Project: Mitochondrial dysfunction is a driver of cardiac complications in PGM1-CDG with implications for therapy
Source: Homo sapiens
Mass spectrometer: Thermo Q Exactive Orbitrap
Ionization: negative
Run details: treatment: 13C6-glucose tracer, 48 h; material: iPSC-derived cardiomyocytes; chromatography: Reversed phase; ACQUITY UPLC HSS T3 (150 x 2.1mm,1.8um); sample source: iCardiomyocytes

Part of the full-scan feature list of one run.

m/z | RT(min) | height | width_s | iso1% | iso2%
188.011 | 0.93 | 6.5e5 | 4 | 16 | -
362.971 | 0.93 | 5.1e5 | 4 | - | -
202.026 | 0.94 | 6.7e6 | 4 | 1 | 7
343.036 | 0.94 | 4.0e6 | 3 | 21 | 27
329.021 | 0.94 | 1.1e6 | 3 | 21 | -
363.969 | 0.94 | 9.1e5 | 4 | - | -
301.026 | 0.94 | 8.7e5 | 3 | 23 | -
159.015 | 0.94 | 5.8e5 | 4 | - | -
184.010 | 0.94 | 5.0e5 | 4 | - | -
317.976 | 0.96 | 7.7e6 | 3 | 7 | -
316.978 | 0.96 | 3.3e6 | 2 | - | -
269.013 | 0.96 | 1.5e6 | 2 | - | -
284.029 | 0.96 | 1.3e6 | 6 | 26 | 13
318.973 | 0.96 | 1.3e6 | 3 | - | -
303.960 | 0.96 | 8.1e5 | 3 | - | -
541.992 | 0.96 | 7.6e5 | 2 | - | -
507.044 | 0.96 | 6.4e5 | 2 | - | -
385.963 | 0.96 | 5.0e5 | 2 | - | -
283.028 | 0.97 | 1.3e7 | 6 | 4 | 13
365.031 | 0.97 | 7.3e6 | 7 | 9 | 14
481.983 | 0.97 | 5.0e6 | 3 | 10 | -
399.979 | 0.97 | 3.4e6 | 3 | 10 | -
398.982 | 0.97 | 1.3e6 | 3 | - | -
480.985 | 0.97 | 1.1e6 | 3 | - | -
563.986 | 0.97 | 8.9e5 | 2 | - | -
351.015 | 0.97 | 6.8e5 | 3 | - | -
333.950 | 0.97 | 5.1e5 | 5 | - | -
400.977 | 0.97 | 4.7e5 | 3 | - | -
156.991 | 0.98 | 1.5e7 | 2 | - | -
127.001 | 0.98 | 7.3e6 | 28 | 4 | -
497.957 | 0.98 | 1.9e6 | 5 | - | -
209.004 | 0.98 | 1.7e6 | 28 | - | -
415.953 | 0.98 | 1.3e6 | 4 | - | -
579.960 | 0.98 | 7.6e5 | 3 | - | -
291.007 | 0.99 | 2.5e6 | 27 | 7 | -
373.010 | 0.99 | 1.7e6 | 12 | 10 | -
127.997 | 0.99 | 1.4e6 | 20 | - | -
143.021 | 1.00 | 1.7e6 | 27 | - | -
169.048 | 1.00 | 7.7e5 | 22 | - | -
693.043 | 1.00 | 4.9e5 | 6 | - | -
299.002 | 1.01 | 1.8e6 | 18 | 11 | 20
529.038 | 1.01 | 1.5e6 | 7 | 23 | -
545.012 | 1.01 | 1.5e6 | 7 | 24 | 22
455.013 | 1.01 | 9.3e5 | 10 | 13 | -
709.017 | 1.01 | 8.4e5 | 6 | 33 | 14
611.041 | 1.01 | 8.4e5 | 6 | 26 | -
560.986 | 1.01 | 7.5e5 | 16 | 23 | -
791.019 | 1.01 | 5.5e5 | 6 | 40 | -
724.991 | 1.01 | 5.1e5 | 17 | 32 | 34
447.034 | 1.02 | 5.9e6 | 7 | 18 | 13
463.008 | 1.02 | 4.4e6 | 17 | 20 | 22
381.005 | 1.02 | 2.9e6 | 18 | 14 | 20
552.036 | 1.02 | 1.0e6 | 8 | - | -
627.015 | 1.02 | 1.0e6 | 14 | 27 | 20
642.989 | 1.02 | 6.2e5 | 16 | - | -
396.979 | 1.02 | 5.9e5 | 7 | - | -
478.983 | 1.03 | 1.5e6 | 16 | 21 | -
307.026 | 1.03 | 7.3e5 | 11 | - | -
634.039 | 1.03 | 6.3e5 | 7 | - | -
537.017 | 1.03 | 5.1e5 | 10 | - | -
388.984 | 1.04 | 1.3e6 | 26 | - | -
797.039 | 1.04 | 9.7e5 | 7 | 23 | -
470.988 | 1.05 | 1.2e6 | 22 | - | -
469.029 | 1.05 | 1.5e7 | 9 | 13 | 3
649.009 | 1.05 | 8.2e6 | 7 | 18 | 6
551.032 | 1.05 | 6.8e6 | 8 | - | -
731.011 | 1.05 | 5.0e6 | 7 | 21 | 8
746.985 | 1.05 | 4.9e6 | 6 | 21 | 13
828.986 | 1.05 | 3.8e6 | 6 | 24 | 14
633.035 | 1.05 | 3.5e6 | 8 | - | -
813.013 | 1.05 | 3.0e6 | 7 | 23 | 9
844.960 | 1.05 | 2.4e6 | 6 | 25 | 20
715.037 | 1.05 | 2.2e6 | 7 | - | -
895.014 | 1.05 | 1.4e6 | 7 | 26 | 9
306.981 | 1.05 | 1.2e6 | 28 | - | -
992.988 | 1.05 | 8.7e5 | 6 | 31 | -
1008.962 | 1.05 | 7.9e5 | 5 | 35 | 28
225.024 | 1.05 | 5.1e5 | 26 | - | -
836.973 | 1.05 | 4.9e5 | 5 | 43 | -
787.986 | 1.05 | 4.9e5 | 5 | - | -
567.007 | 1.06 | 1.4e7 | 7 | 16 | 6
418.973 | 1.06 | 1.1e7 | 8 | 13 | 14
500.977 | 1.06 | 1.1e7 | 7 | 13 | 14
582.981 | 1.06 | 1.1e7 | 7 | 15 | 12
664.983 | 1.06 | 7.9e6 | 7 | 17 | 15
238.994 | 1.06 | 7.8e6 | 25 | 7 | 7
336.970 | 1.06 | 7.1e6 | 17 | 8 | 14
598.954 | 1.06 | 3.9e6 | 6 | 17 | 17
680.957 | 1.06 | 3.7e6 | 6 | 18 | 20
516.951 | 1.06 | 2.9e6 | 7 | 14 | 19
762.958 | 1.06 | 2.8e6 | 6 | 18 | 18
910.988 | 1.06 | 2.1e6 | 6 | 29 | 17
434.948 | 1.06 | 2.0e6 | 8 | - | -
926.961 | 1.06 | 1.9e6 | 6 | 24 | 20
696.930 | 1.06 | 1.1e6 | 5 | 18 | 28
942.934 | 1.06 | 9.6e5 | 5 | 29 | 26
778.932 | 1.06 | 9.0e5 | 5 | 25 | 29
860.933 | 1.06 | 8.0e5 | 5 | 29 | 28
552.991 | 1.06 | 7.8e5 | 10 | 19 | -
254.968 | 1.06 | 7.5e5 | 26 | - | -
614.928 | 1.06 | 7.1e5 | 6 | - | -
352.944 | 1.06 | 6.9e5 | 17 | - | -
977.015 | 1.06 | 6.2e5 | 7 | - | -
404.958 | 1.06 | 6.2e5 | 25 | - | -
568.965 | 1.06 | 6.1e5 | 11 | - | -
634.994 | 1.06 | 5.3e5 | 9 | - | -
650.967 | 1.06 | 5.0e5 | 16 | - | -
1024.935 | 1.06 | 4.9e5 | 5 | 28 | 29
131.083 | 1.07 | 1.5e6 | 27 | - | -
486.961 | 1.07 | 6.9e5 | 24 | - | -
227.101 | 1.07 | 6.8e5 | 12 | - | -
435.087 | 1.07 | 6.7e5 | 10 | - | -
337.110 | 1.08 | 1.2e6 | 13 | 10 | -
173.104 | 1.09 | 5.8e6 | 26 | 7 | -
255.107 | 1.09 | 3.1e6 | 12 | 11 | -
517.091 | 1.09 | 5.9e5 | 9 | - | -
353.083 | 1.09 | 5.7e5 | 9 | - | -
271.081 | 1.09 | 5.2e5 | 25 | - | -
145.098 | 1.11 | 7.7e5 | 28 | - | -
236.065 | 1.12 | 1.1e6 | 7 | 10 | -
299.005 | 1.13 | 5.0e5 | 20 | - | -
217.003 | 1.14 | 1.4e6 | 23 | 7 | -
496.959 | 1.37 | 6.3e5 | 20 | - | -
415.953 | 1.39 | 1.3e6 | 20 | - | -
480.986 | 1.39 | 6.4e5 | 19 | - | -
317.976 | 1.40 | 3.9e6 | 20 | 9 | -
399.979 | 1.40 | 1.9e6 | 20 | 10 | -
316.978 | 1.40 | 1.7e6 | 9 | 9 | 38
232.975 | 1.40 | 1.4e6 | 10 | 7 | -
398.981 | 1.40 | 9.8e5 | 11 | - | -
142.975 | 1.40 | 8.9e5 | 29 | - | -
333.950 | 1.40 | 7.7e5 | 11 | - | -
414.955 | 1.40 | 5.6e5 | 19 | - | -
179.056 | 1.42 | 3.2e6 | 2 | - | -
235.973 | 1.43 | 9.8e6 | 10 | 7 | 2
158.939 | 1.43 | 1.6e6 | 5 | - | -
234.976 | 1.44 | 6.6e6 | 9 | 7 | 39
131.046 | 1.44 | 3.9e6 | 2 | - | -
145.062 | 1.45 | 7.5e6 | 2 | - | -
220.119 | 1.45 | 2.7e6 | 3 | 11 | -
74.025 | 1.45 | 1.5e6 | 2 | - | -
249.978 | 1.45 | 1.0e6 | 25 | 11 | -
146.082 | 1.45 | 8.0e5 | 3 | - | -
321.079 | 1.45 | 6.7e5 | 3 | - | -
225.061 | 1.46 | 4.1e6 | 3 | 8 | -
213.049 | 1.46 | 3.3e6 | 3 | 7 | -
156.028 | 1.46 | 3.3e6 | 3 | 5 | 26
231.081 | 1.46 | 1.6e6 | 3 | - | -
242.087 | 1.46 | 1.4e6 | 2 | - | -
295.994 | 1.46 | 6.6e5 | 3 | - | -
229.023 | 1.46 | 5.4e5 | 4 | - | -
186.038 | 1.46 | 5.3e5 | 3 | - | -
172.002 | 1.46 | 5.1e5 | 3 | - | -
227.065 | 1.47 | 2.8e6 | 4 | - | -
243.042 | 1.47 | 1.8e6 | 4 | 20 | 7
228.060 | 1.47 | 1.3e6 | 3 | - | -
182.066 | 1.47 | 1.1e6 | 4 | - | -
250.984 | 1.47 | 8.8e5 | 3 | - | -
167.066 | 1.47 | 6.0e5 | 3 | - | -
306.166 | 1.47 | 5.9e5 | 14 | - | -
171.039 | 1.47 | 5.8e5 | 2 | - | -
247.984 | 1.47 | 5.3e5 | 3 | - | -
249.986 | 1.47 | 5.1e5 | 3 | - | -
91.050 | 1.48 | 8.7e6 | 2 | - | -
113.036 | 1.48 | 7.7e6 | 2 | 6 | -
260.108 | 1.48 | 6.2e6 | 3 | 7 | 25
154.062 | 1.48 | 3.3e6 | 11 | 6 | -
244.094 | 1.48 | 2.7e6 | 4 | - | -
285.081 | 1.48 | 2.2e6 | 3 | - | -
184.073 | 1.48 | 2.2e6 | 4 | - | -
76.031 | 1.48 | 2.0e6 | 2 | - | -
161.046 | 1.48 | 2.0e6 | 4 | 6 | -
215.033 | 1.48 | 1.1e6 | 3 | - | -
242.076 | 1.48 | 9.7e5 | 3 | - | -
243.090 | 1.48 | 8.6e5 | 4 | - | -
301.055 | 1.48 | 7.2e5 | 3 | - | -
259.104 | 1.48 | 6.9e5 | 3 | - | -
292.151 | 1.48 | 6.3e5 | 3 | - | -
183.069 | 1.48 | 5.8e5 | 4 | - | -
258.070 | 1.48 | 5.6e5 | 3 | - | -
259.016 | 1.48 | 5.5e5 | 3 | - | -
243.038 | 1.48 | 5.3e5 | 17 | - | -
125.024 | 1.48 | 5.2e5 | 3 | - | -
146.065 | 1.49 | 1.3e7 | 2 | - | -
127.051 | 1.49 | 9.4e6 | 2 | - | -
317.129 | 1.49 | 7.0e6 | 3 | 4 | 69
74.025 | 1.49 | 6.0e6 | 5 | 4 | -
284.098 | 1.49 | 5.8e6 | 3 | - | -
148.072 | 1.49 | 2.4e6 | 2 | - | -
224.070 | 1.49 | 2.4e6 | 4 | 8 | -
149.075 | 1.49 | 2.2e6 | 2 | - | -
290.118 | 1.49 | 2.0e6 | 3 | 29 | 18
285.101 | 1.49 | 2.0e6 | 3 | - | -
287.108 | 1.49 | 1.6e6 | 3 | - | -
315.071 | 1.49 | 1.4e6 | 4 | 12 | -
95.025 | 1.49 | 1.0e6 | 5 | - | -
286.105 | 1.49 | 9.7e5 | 3 | - | -
334.137 | 1.49 | 8.8e5 | 3 | - | -
334.125 | 1.49 | 6.6e5 | 4 | - | -
316.125 | 1.49 | 6.1e5 | 3 | - | -
130.051 | 1.50 | 1.1e7 | 2 | - | -
113.036 | 1.50 | 1.0e7 | 2 | 5 | -
331.144 | 1.50 | 7.6e6 | 5 | 6 | 3
104.035 | 1.50 | 6.6e6 | 5 | - | -
114.020 | 1.50 | 5.6e6 | 5 | 6 | -
271.113 | 1.50 | 5.2e6 | 6 | 6 | -
299.096 | 1.50 | 5.1e6 | 4 | 11 | -
132.050 | 1.50 | 5.0e6 | 3 | 15 | 12
316.116 | 1.50 | 4.7e6 | 5 | 11 | 4
391.158 | 1.50 | 3.6e6 | 2 | 11 | -
388.148 | 1.50 | 3.3e6 | 3 | 12 | -
107.045 | 1.50 | 2.3e6 | 5 | - | -
105.039 | 1.50 | 2.0e6 | 5 | - | -
277.133 | 1.50 | 1.8e6 | 6 | - | -
263.099 | 1.50 | 1.3e6 | 2 | - | -
106.042 | 1.50 | 1.3e6 | 4 | - | -
242.080 | 1.50 | 1.2e6 | 4 | - | -
111.020 | 1.50 | 1.1e6 | 5 | - | -
145.065 | 1.50 | 1.1e6 | 3 | - | -
330.141 | 1.50 | 9.6e5 | 4 | - | -
481.173 | 1.50 | 6.1e5 | 3 | - | -
364.147 | 1.50 | 6.1e5 | 3 | - | -
329.138 | 1.50 | 4.8e5 | 4 | - | -
214.048 | 1.51 | 1.3e7 | 3 | 8 | 5
217.058 | 1.51 | 8.1e6 | 3 | 3 | -
405.174 | 1.51 | 7.5e6 | 3 | 12 | 4
402.164 | 1.51 | 6.9e6 | 3 | 15 | 9
277.115 | 1.51 | 5.7e6 | 3 | 10 | -
480.102 | 1.51 | 9.3e5 | 4 | - | -
479.104 | 1.51 | 7.7e5 | 3 | - | -
348.152 | 1.51 | 7.4e5 | 3 | - | -
328.134 | 1.51 | 7.3e5 | 4 | - | -
132.043 | 1.51 | 7.1e5 | 5 | - | -
268.103 | 1.51 | 6.8e5 | 6 | 21 | -
351.162 | 1.51 | 6.8e5 | 4 | - | -
474.161 | 1.51 | 6.6e5 | 2 | - | -
118.051 | 1.52 | 1.7e7 | 2 | 10 | 1
116.929 | 1.52 | 1.3e7 | 8 | - | -
291.130 | 1.52 | 1.0e7 | 3 | 12 | 6
128.035 | 1.52 | 9.9e6 | 3 | 6 | 2
313.112 | 1.52 | 7.0e6 | 3 | 12 | 6
88.040 | 1.52 | 3.4e6 | 8 | 12 | -
329.086 | 1.52 | 1.8e6 | 3 | 17 | -
150.079 | 1.52 | 1.7e6 | 3 | - | -
90.047 | 1.52 | 1.6e6 | 4 | 13 | -
494.117 | 1.52 | 1.2e6 | 3 | - | -
125.036 | 1.52 | 8.6e5 | 3 | - | -
493.120 | 1.52 | 7.6e5 | 3 | - | -
109.041 | 1.52 | 7.6e5 | 3 | - | -
244.987 | 1.52 | 7.2e5 | 3 | - | -
259.101 | 1.52 | 6.7e5 | 6 | - | -
101.072 | 1.52 | 6.1e5 | 5 | - | -
182.987 | 1.52 | 5.4e5 | 3 | - | -
310.114 | 1.53 | 2.8e6 | 6 | 12 | -
124.007 | 1.53 | 1.6e6 | 3 | - | -
316.133 | 1.53 | 1.1e6 | 6 | - | -
276.120 | 1.53 | 6.4e5 | 3 | - | -
298.114 | 1.54 | 7.3e6 | 5 | 13 | -
304.134 | 1.54 | 3.2e6 | 5 | 4 | -
300.129 | 1.54 | 2.9e6 | 3 | 11 | -
181.072 | 1.54 | 1.8e6 | 4 | - | -
327.140 | 1.54 | 1.4e6 | 3 | 12 | -
264.120 | 1.54 | 9.5e5 | 3 | - | -
249.109 | 1.54 | 7.0e5 | 3 | - | -
375.153 | 1.54 | 5.6e5 | 3 | - | -
302.075 | 1.54 | 4.8e5 | 3 | - | -
286.101 | 1.55 | 1.8e6 | 3 | 10 | -
272.086 | 1.55 | 7.5e5 | 16 | - | -
116.929 | 1.56 | 1.1e7 | 3 | - | -
164.039 | 1.56 | 8.0e5 | 3 | - | -
116.047 | 1.56 | 6.2e5 | 3 | - | -
200.054 | 1.56 | 4.9e5 | 3 | - | -
413.170 | 1.56 | 8.6e5 | 3 | - | -
499.218 | 1.56 | 7.9e5 | 5 | - | -
130.062 | 1.58 | 2.6e6 | 3 | - | -
250.984 | 1.58 | 5.8e5 | 17 | - | -
116.062 | 1.58 | 4.8e5 | 2 | - | -
310.125 | 1.59 | 6.2e5 | 3 | - | -
120.012 | 1.59 | 5.9e5 | 4 | - | -
294.119 | 1.61 | 4.3e6 | 3 | 12 | 6
118.069 | 1.61 | 1.5e6 | 3 | - | -
117.066 | 1.61 | 1.4e6 | 3 | - | -
300.139 | 1.61 | 1.4e6 | 3 | - | -
160.935 | 1.61 | 9.7e5 | 3 | - | -
196.059 | 1.61 | 6.8e5 | 3 | - | -
119.073 | 1.61 | 6.6e5 | 3 | - | -
256.094 | 1.62 | 8.8e5 | 5 | - | -
220.119 | 1.62 | 6.4e5 | 8 | - | -
254.088 | 1.63 | 3.5e6 | 9 | - | -
260.108 | 1.65 | 1.3e6 | 9 | - | -
388.148 | 1.65 | 7.5e5 | 6 | 16 | -
291.130 | 1.66 | 2.6e6 | 6 | 13 | -
402.164 | 1.66 | 1.9e6 | 5 | 14 | -
277.115 | 1.66 | 1.7e6 | 6 | 16 | -
223.067 | 1.66 | 6.8e5 | 4 | - | -
327.131 | 1.66 | 4.9e5 | 3 | - | -
391.158 | 1.67 | 8.3e5 | 6 | - | -
494.117 | 1.68 | 5.4e5 | 5 | - | -
115.921 | 1.69 | 1.1e7 | 7 | - | -
128.035 | 1.69 | 4.4e6 | 9 | - | -
300.129 | 1.69 | 7.1e5 | 4 | - | -
244.987 | 1.69 | 4.7e5 | 10 | - | -
130.944 | 1.71 | 6.3e6 | 3 | 2 | -
116.063 | 1.71 | 2.1e6 | 5 | - | -
117.066 | 1.71 | 1.0e6 | 5 | - | -
268.010 | 1.71 | 6.6e5 | 22 | - | -
114.934 | 1.72 | 8.8e5 | 22 | - | -
243.062 | 1.72 | 5.7e5 | 3 | - | -
116.072 | 1.73 | 1.0e7 | 2 | - | -
160.935 | 1.73 | 3.7e6 | 11 | - | -
158.939 | 1.73 | 2.6e6 | 17 | - | -
119.035 | 1.74 | 3.8e6 | 22 | - | -
116.921 | 1.74 | 3.3e6 | 7 | 9 | 15
99.926 | 1.74 | 2.1e6 | 8 | - | -
113.926 | 1.74 | 1.4e6 | 7 | - | -
131.944 | 1.74 | 1.2e6 | 6 | - | -
159.939 | 1.74 | 1.2e6 | 11 | - | -
101.934 | 1.74 | 6.6e5 | 6 | - | -
128.950 | 1.74 | 5.2e5 | 7 | - | -
130.944 | 1.75 | 1.1e7 | 4 | 1 | 3
141.017 | 1.75 | 6.9e6 | 5 | - | -
100.934 | 1.75 | 5.6e6 | 7 | - | -
132.923 | 1.75 | 3.8e6 | 7 | - | -
122.025 | 1.75 | 1.8e6 | 52 | - | -
94.030 | 1.75 | 1.3e6 | 70 | - | -
296.134 | 1.75 | 5.5e5 | 6 | 15 | -
182.987 | 1.75 | 5.0e5 | 8 | - | -
130.051 | 1.77 | 1.4e7 | 2 | - | -
116.072 | 1.80 | 1.4e7 | 2 | 6 | -
130.051 | 1.80 | 1.2e7 | 4 | - | -
141.017 | 1.80 | 8.0e6 | 2 | 4 | -
119.035 | 1.80 | 4.9e6 | 2 | - | -
114.056 | 1.81 | 1.5e7 | 7 | - | -
89.024 | 1.81 | 1.1e6 | 168 | - | -
173.053 | 1.81 | 8.4e5 | 25 | - | -
174.934 | 1.81 | 4.9e5 | 20 | - | -
121.029 | 1.82 | 2.6e6 | 70 | - | -
158.119 | 1.82 | 2.4e6 | 14 | - | -
116.072 | 1.83 | 1.3e7 | 7 | 6 | -
140.012 | 1.85 | 5.6e6 | 6 | - | -
141.017 | 1.86 | 1.1e7 | 5 | 5 | 1
115.921 | 1.87 | 6.9e6 | 4 | - | -
198.075 | 1.87 | 6.1e5 | 8 | - | -
141.017 | 1.88 | 1.3e7 | 6 | 4 | -
119.035 | 1.88 | 3.9e6 | 5 | - | -
156.991 | 1.88 | 1.5e6 | 42 | 5 | 7
201.025 | 1.88 | 6.2e5 | 278 | 16 | 14
293.031 | 1.90 | 7.4e5 | 10 | 10 | -
119.035 | 1.93 | 3.4e6 | 3 | - | -
263.993 | 1.93 | 4.8e5 | 26 | - | -
140.012 | 1.94 | 8.6e6 | 3 | - | -
208.950 | 1.95 | 1.4e6 | 155 | - | -
236.971 | 1.97 | 8.2e6 | 10 | - | -
155.002 | 1.97 | 1.8e6 | 12 | - | -
291.988 | 1.97 | 1.2e6 | 70 | 9 | -
232.975 | 1.97 | 1.2e6 | 75 | - | -
411.935 | 1.97 | 5.4e5 | 53 | 9 | 40
119.035 | 1.97 | 3.5e6 | 12 | - | -
114.056 | 2.00 | 2.2e6 | 98 | - | -
140.012 | 2.01 | 9.8e6 | 4 | - | -
116.929 | 2.07 | 7.3e6 | 9 | - | -
78.959 | 2.07 | 8.6e5 | 70 | - | -
140.012 | 2.08 | 1.2e7 | 5 | - | -
255.952 | 2.08 | 7.1e5 | 39 | - | -
249.978 | 2.09 | 2.2e6 | 80 | - | -
316.971 | 2.09 | 7.2e5 | 41 | - | -
256.950 | 2.09 | 6.5e5 | 38 | - | -
116.929 | 2.10 | 8.3e6 | 5 | - | -
236.971 | 2.10 | 8.2e6 | 169 | - | -
156.103 | 2.10 | 1.9e6 | 98 | - | -
158.939 | 2.10 | 1.6e6 | 48 | - | -
140.012 | 2.21 | 1.3e7 | 6 | - | -
141.017 | 2.21 | 1.1e7 | 5 | - | -
116.929 | 2.21 | 8.7e6 | 9 | - | -
148.044 | 2.21 | 5.3e6 | 31 | 8 | -
168.067 | 2.21 | 6.1e5 | 77 | - | -
325.003 | 2.24 | 5.5e5 | 25 | 13 | -
207.967 | 2.27 | 6.7e5 | 79 | - | -
119.035 | 2.29 | 4.1e6 | 14 | - | -
141.017 | 2.31 | 9.6e6 | 6 | - | -
116.929 | 2.33 | 7.7e6 | 10 | - | -
130.087 | 2.37 | 3.8e6 | 3 | - | -
140.012 | 2.38 | 8.6e6 | 5 | - | -
141.017 | 2.43 | 9.7e6 | 8 | - | -
130.087 | 2.44 | 1.4e7 | 5 | - | -
119.035 | 2.45 | 3.3e6 | 4 | - | -
116.929 | 2.46 | 7.4e6 | 2 | - | -
140.012 | 2.51 | 9.0e6 | 10 | - | -
130.087 | 2.52 | 1.6e7 | 4 | - | -
116.929 | 2.54 | 7.6e6 | 10 | - | -
119.035 | 2.54 | 3.5e6 | 5 | - | -
141.017 | 2.59 | 9.3e6 | 2 | - | -
119.035 | 2.63 | 3.6e6 | 8 | - | -
141.017 | 2.64 | 8.7e6 | 2 | - | -
116.929 | 2.64 | 6.7e6 | 2 | - | -
141.017 | 2.71 | 8.8e6 | 12 | - | -
131.091 | 2.71 | 2.5e6 | 29 | 6 | -
307.046 | 2.71 | 2.1e6 | 35 | 11 | -
212.090 | 2.71 | 1.4e6 | 35 | 9 | -
116.929 | 2.75 | 6.6e6 | 4 | - | -
